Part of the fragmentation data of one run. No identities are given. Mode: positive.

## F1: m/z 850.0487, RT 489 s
807.9995 999
809.0034 195
381.3038 106
675.9993 97
697.0099 72
810.0031 69
245.0098 65
429.8332 65
197.1381 63
388.9869 63
564.9747 61
809.4846 61
451.9372 60
356.0037 54
369.9549 51
359.9509 49
299.2660 47
808.9319 47
338.9256 45
471.9096 45
430.0008 44
173.9904 42
359.0762 42
287.9410 41
306.9358 41
807.9102 41
198.9630 39
453.7232 38

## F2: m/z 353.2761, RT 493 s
313.2892 999
83.0868 927
351.2631 718
331.3104 656
230.1485 541
135.0888 531
288.1280 448
351.1685 448
291.1046 375
332.2680 354

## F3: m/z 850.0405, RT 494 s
807.9894 999
850.0433 513
807.9154 211
675.9653 204
563.9697 188
299.9216 154
809.0421 150
543.9477 131
808.9858 130
461.0148 112
235.9678 107
275.9306 100
808.9138 90
656.0120 88
541.2816 83
693.9432 83
363.9419 78
236.9560 76
309.2159 76
407.2777 76
296.9376 74
481.3687 74
618.2352 74
810.0140 64
166.0283 60
353.2611 60
461.6866 59
462.9907 59

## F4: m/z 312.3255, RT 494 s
312.3297 999
217.1621 218
270.2587 193
310.3166 153
310.2552 149
191.1677 145
267.1440 97

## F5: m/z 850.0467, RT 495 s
808.0093 999
850.0460 289
563.9676 169
809.0148 167
248.9128 155
247.9445 144
564.9709 137
471.9818 121
787.9875 121
307.9747 116
543.9316 114
676.0028 112
477.2144 103
245.9257 98
429.9518 98
236.9555 93
655.9922 93
191.0847 87
635.9938 84
332.1275 82
411.0160 82
553.0361 82
299.9165 80
472.9628 78
675.9399 78
471.9524 75
566.8909 75
809.9676 73

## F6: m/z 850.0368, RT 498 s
808.0024 999
809.0001 216
807.8879 151
447.0061 114
655.9060 105
408.9478 98
675.9465 98
330.0018 90
268.8062 89
676.0055 86
132.0504 82
197.1364 80
227.9194 79
451.9078 71
311.2937 70
259.1421 68
315.9630 67
431.8749 67
370.9427 65
543.9585 64
565.9628 64
344.7663 62
521.9820 62
846.8363 61
328.9651 59
329.0102 59
847.5451 59
343.7440 58

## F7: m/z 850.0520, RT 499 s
808.0027 999
850.0445 979
675.9894 321
808.9905 272
807.9050 258
543.9611 250
655.9501 176
254.9085 129
319.9328 121
640.4515 121
402.1619 119
247.9045 115
810.0182 109
328.9568 107
357.9477 103
321.2020 101
190.9055 97
287.0080 97
227.9306 91
331.9002 89
452.9409 89
594.5466 89
335.9493 87
679.4109 79
563.9467 77
451.9636 73
289.0627 71
253.0961 69

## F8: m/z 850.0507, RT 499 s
808.0013 999
850.0502 370
809.0092 199
655.9725 115
587.3538 106
807.8989 103
245.9378 102
299.9506 98
266.0255 93
230.9113 88
257.0257 86
417.1768 78
259.9430 77
665.2234 74
383.9461 65
232.9237 64
311.1914 64
320.1776 64
697.0129 64
391.9282 60
235.9652 56
509.2003 54
808.9290 53
319.9201 49
441.9991 49
584.2203 49
810.6648 49
680.4377 48

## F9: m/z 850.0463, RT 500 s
807.9910 999
850.0402 929
808.9907 577
543.9622 433
175.9896 352
675.9866 278
431.9338 239
807.9296 204
227.9215 200
583.9667 200
563.9725 197
655.9531 183
564.8947 165
219.1095 162
275.9141 162
696.0022 162
248.9176 158
299.9109 151
310.8322 151
712.0208 151
245.0858 141
565.4722 141
245.0998 134
228.9149 130
387.0116 130
287.9964 127
359.9244 127
371.2393 120

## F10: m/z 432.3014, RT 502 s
432.3009 999
203.1735 480
340.2379 452
109.1006 345
271.1463 318
119.0920 263
96.0896 260
132.1031 254
225.1200 247
265.1574 223
159.1030 220
283.1794 217
172.1262 214
208.1274 211
271.1736 208
189.1246 199
173.1301 180
145.0978 177
354.2342 177
364.0103 177
239.1445 171
171.0851 162
363.2393 162
177.0904 159
220.8711 159
198.1430 156
222.1368 156
93.0704 153

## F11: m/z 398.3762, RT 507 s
338.3389 999
339.3430 274
321.3126 126
149.1332 46
100.0760 41
262.2622 38
95.0842 33
86.0602 33
254.2380 32
114.0909 32
303.2999 32
304.3230 32
153.1318 31
96.0835 30
112.1244 28
226.2112 27
109.1016 27
115.0895 27
167.1380 27
297.1714 27
265.2433 25
395.2627 25
247.0468 24
97.0668 23
111.1095 22
177.1656 22
195.1692 22
248.2483 22

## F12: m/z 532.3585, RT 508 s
473.3179 999
361.1931 451
249.0651 316
417.2549 311
474.3256 280
127.1515 144
362.1863 144
475.3286 140
434.3418 136
394.2303 130
155.0219 121
305.1172 119
517.1804 119
317.1738 111
418.2685 109
177.1295 107
208.1780 105
493.3401 105
226.0674 98
498.5192 98
496.3151 82
306.1328 77
473.2130 77
529.3835 77
307.1460 71
364.0212 71
424.4023 61
529.4272 61

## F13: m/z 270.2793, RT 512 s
88.0768 999
158.1118 666
211.1431 666
209.1266 652
106.1349 486

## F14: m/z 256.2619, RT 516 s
240.0573 999
198.1512 643

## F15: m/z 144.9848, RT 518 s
121.9671 999
144.9819 669
103.9525 176
133.9606 97
122.0593 82
122.0746 63
122.9720 60
128.0542 38

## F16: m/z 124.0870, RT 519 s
124.0852 999
104.6731 115

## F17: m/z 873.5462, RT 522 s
873.5520 999
405.1382 144
631.3223 132
645.3571 94
646.3569 85
321.1627 77
299.2494 69
510.4532 65
259.1653 62
645.2556 61
469.2886 58
272.2269 51
527.4684 49
365.1062 47
573.3333 47
851.9968 46
497.3052 45
632.3333 44
440.2098 43
525.2471 43
248.1034 41
303.8092 41
330.1221 41
359.0980 41
703.4578 41
529.2905 40
660.2994 40
452.7275 39

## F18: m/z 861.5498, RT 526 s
415.1768 999
527.3011 839
471.2379 759
693.3646 712
749.4231 645
528.3019 369
416.1729 302
750.4316 298
637.2983 261
472.2377 254
694.3723 221
563.2293 182
731.4167 176
675.3539 160
163.1085 124
619.2885 122
529.3116 121
676.3656 116
581.2306 109
638.3124 102
267.1236 102
583.3568 93
473.2412 86
564.2455 84
843.5509 77
751.4165 73
732.4107 69
805.4844 69

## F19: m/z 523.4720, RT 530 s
523.4707 999
95.0833 134
96.0904 130
315.2906 88
521.3920 70
298.3453 68
225.2198 64
98.1018 63
439.0702 63
111.1122 62
269.2980 60
97.0995 59
270.3226 56
125.1274 52
207.1784 50
521.3264 49
405.1588 34
506.9163 17

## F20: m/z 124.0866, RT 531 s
124.0863 999
123.0952 102
123.9482 71

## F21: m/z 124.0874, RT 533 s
124.0871 999
123.0925 219
123.0745 167
124.0268 100

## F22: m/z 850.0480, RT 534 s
807.9991 999
809.0057 494
850.0569 277
655.9747 166
227.9358 120
584.0095 114
571.9426 109
675.9924 109
391.9403 101
693.9985 97
452.9315 88
247.9322 86
809.0640 85
360.9530 83
491.9582 80
563.9622 80
584.9827 79
471.9575 77
299.9048 76
299.9304 74
807.8206 74
317.9403 73
411.9499 71
790.9854 71
432.9173 70
164.9512 65
411.7871 65
471.1944 64

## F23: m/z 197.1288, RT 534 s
197.1312 999
169.1310 109

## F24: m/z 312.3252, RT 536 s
312.3297 999
251.1315 54
277.8492 52
144.1248 43

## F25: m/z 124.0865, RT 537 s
124.0869 999
123.0858 125
124.0522 68
123.8681 14

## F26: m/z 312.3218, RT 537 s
209.1231 999
95.0730 922
189.1129 769
255.1575 672
297.0588 634
241.1794 461
270.2960 211

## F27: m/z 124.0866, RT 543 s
124.0864 999
123.0992 286
123.9664 227
124.4094 38

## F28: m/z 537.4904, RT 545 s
537.4879 999
223.0643 227
223.0418 182
95.0768 141
281.2947 141
109.0984 119
282.2866 106
299.2951 106
141.1665 92
224.9893 90
299.3204 88
123.1140 84
221.1981 80
231.1763 80
372.0980 80
299.0689 78
310.3141 72
251.1508 70
371.0931 70
373.0756 70
313.2706 66
534.4710 66
285.0132 65

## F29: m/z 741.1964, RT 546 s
299.0594 999
503.1091 564
429.0883 562
281.0495 353
300.0591 303
301.0532 262
344.9762 233
504.1123 225
359.0276 221
361.0186 178
355.0680 167
505.1106 167
430.0922 164
167.0578 128
225.0462 118
239.0779 114
356.0690 109
415.0424 97
225.0261 95
221.0765 87
239.0977 83
240.1064 82
502.9994 82
227.0444 80
267.0002 76
221.1044 72
382.9765 70
360.0330 68

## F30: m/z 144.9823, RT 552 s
144.9805 999
121.9654 655
118.0666 72

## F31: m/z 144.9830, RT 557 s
121.9694 999
144.9806 838
121.9510 418
134.9639 247
123.9451 53

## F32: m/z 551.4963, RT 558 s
551.4987 999
98.1051 115
549.3870 109
137.1275 91
198.0779 91
251.9642 89
441.3734 87
85.1027 85
95.0758 82
534.5550 78
151.1516 69
531.3541 65
225.2307 59
474.4356 59
549.3318 50
512.9745 37
479.4162 24

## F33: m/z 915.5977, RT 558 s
915.5988 999
645.3442 155
673.3755 84
405.1366 83
299.2593 39
646.3365 35
327.2831 34
347.0956 27
301.2640 26
328.2959 26
300.2643 22
365.1137 20
674.3720 20
645.2630 16
911.6245 16
660.3345 16
363.0842 15
552.5085 15
913.6309 14
551.4859 13
570.5368 12
911.5726 11
146.1017 11
551.4575 11
285.2337 11
659.3672 10
631.3126 10
271.2742 9

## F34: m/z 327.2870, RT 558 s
327.2873 999
95.0864 122
104.0835 111
187.0997 82
261.9039 82
256.8969 60
253.9073 53

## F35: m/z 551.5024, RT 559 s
551.4946 999
237.2589 194
97.0966 178
265.0170 171
234.2229 120
531.5253 112
226.2242 105
298.3423 71

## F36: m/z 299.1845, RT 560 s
299.1837 999
257.9259 198
253.1582 157
154.0888 147
132.1026 137
281.0532 118
268.0009 98
209.0765 88

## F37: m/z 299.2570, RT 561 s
261.2393 999
172.1388 842
282.2763 585
229.9913 528
181.1573 471
297.1982 471
297.1382 357
221.1123 271

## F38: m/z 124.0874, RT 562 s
124.0870 999
123.0886 121
123.9634 56
124.1518 26

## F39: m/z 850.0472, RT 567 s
808.0057 999
850.0450 260
675.9731 155
808.9595 141
807.9174 139
583.9543 137
809.0065 128
281.0483 111
548.9678 100
410.9954 98
87.0397 95
348.9581 93
227.9300 89
594.5674 89
807.8643 89
415.4566 87
655.9575 84
398.1617 82
399.9854 77
224.0584 68
431.9339 68
431.9650 66
635.9874 66
203.1281 64
454.9390 64
543.9847 64
554.0053 64
284.9955 62

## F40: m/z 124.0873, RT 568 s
124.0872 999
83.0584 47

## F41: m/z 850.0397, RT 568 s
808.0041 999
850.0481 544
808.9941 179
445.1291 146
299.0528 133
411.9382 128
807.8687 114
320.9172 100
182.9410 86
675.9871 80
299.9285 75
341.0157 75
265.0146 70
563.9653 70
586.9505 68
641.3260 67
807.8185 65
429.0832 64
522.3613 62
175.1481 60
339.9429 60
256.9684 59
279.9880 58
461.9952 58
359.0246 57
225.9277 54
653.3826 54
543.9691 52

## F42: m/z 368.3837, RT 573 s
368.3820 999
335.3013 156
205.0782 76
326.3623 61

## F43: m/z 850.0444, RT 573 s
807.9988 999
809.0125 374
675.9803 217
285.0111 179
101.0967 155
360.0240 150
429.1188 150
355.0677 147
356.0594 142
566.9235 140
313.3004 137
372.1133 135
299.9042 132
329.9669 130
564.9188 127
523.9092 125
577.1267 125
223.0619 122
356.0287 122
447.1012 122
446.1153 120
390.9978 117
267.0029 112
429.0895 110
445.1187 110
563.9581 107
811.5251 107
449.9414 105

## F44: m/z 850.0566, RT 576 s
808.0001 999
850.0472 540
808.9872 310
372.0952 237
809.0241 232
283.1178 182
264.1826 172
359.0344 141
371.0898 141
373.3930 141
676.9774 131
584.0081 124
250.9239 121
675.9891 121
445.1293 119
299.8436 116
677.9637 116
299.9395 114
409.8758 114
537.4764 111
563.9733 111
244.9225 108
237.9647 96
809.9992 96
247.9861 93
431.9608 93
299.0879 88
656.9589 86

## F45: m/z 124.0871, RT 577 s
124.0871 999
104.8371 36

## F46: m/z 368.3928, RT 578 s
229.0639 999
145.0992 844
270.2688 827
366.3304 793
131.0706 775
271.1071 620
193.1994 585
280.2765 465
256.2620 414
102.1009 207

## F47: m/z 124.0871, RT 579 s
124.0870 999
124.0680 169
124.0445 108
123.0934 13

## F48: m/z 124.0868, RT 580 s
124.0885 999
123.0879 122
124.4895 10

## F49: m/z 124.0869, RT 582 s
124.0863 999
124.0583 162
123.0919 78
123.0493 60

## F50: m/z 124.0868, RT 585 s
124.0874 999
123.0914 107
124.0544 81

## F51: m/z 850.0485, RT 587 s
807.9943 999
850.0519 429
809.0079 213
810.0031 94
451.9454 89
675.9924 88
655.9950 53
563.9722 51
471.8257 49
388.9810 45
675.9219 44
543.9727 42
677.9913 40
695.9562 40
279.9457 39
586.9813 38
287.9886 36
432.9235 36
655.8878 36
358.9573 34
391.9257 33
807.8176 33
563.9398 33
583.9795 33
228.9166 32
807.7328 31
248.9105 29
308.0144 28

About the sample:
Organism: Staphylococcus lugdunensis
Mass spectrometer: maXis
Preparation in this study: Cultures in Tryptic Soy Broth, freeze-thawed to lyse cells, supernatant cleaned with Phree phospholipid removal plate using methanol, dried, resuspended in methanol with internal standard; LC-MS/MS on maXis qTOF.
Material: bacterial culture supernatant extract
Extract: methanol
Setting: healthy human skin isolate
Medium: Tryptic Soy Broth
Data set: Staphylococcus healthy skin isolates
MassIVE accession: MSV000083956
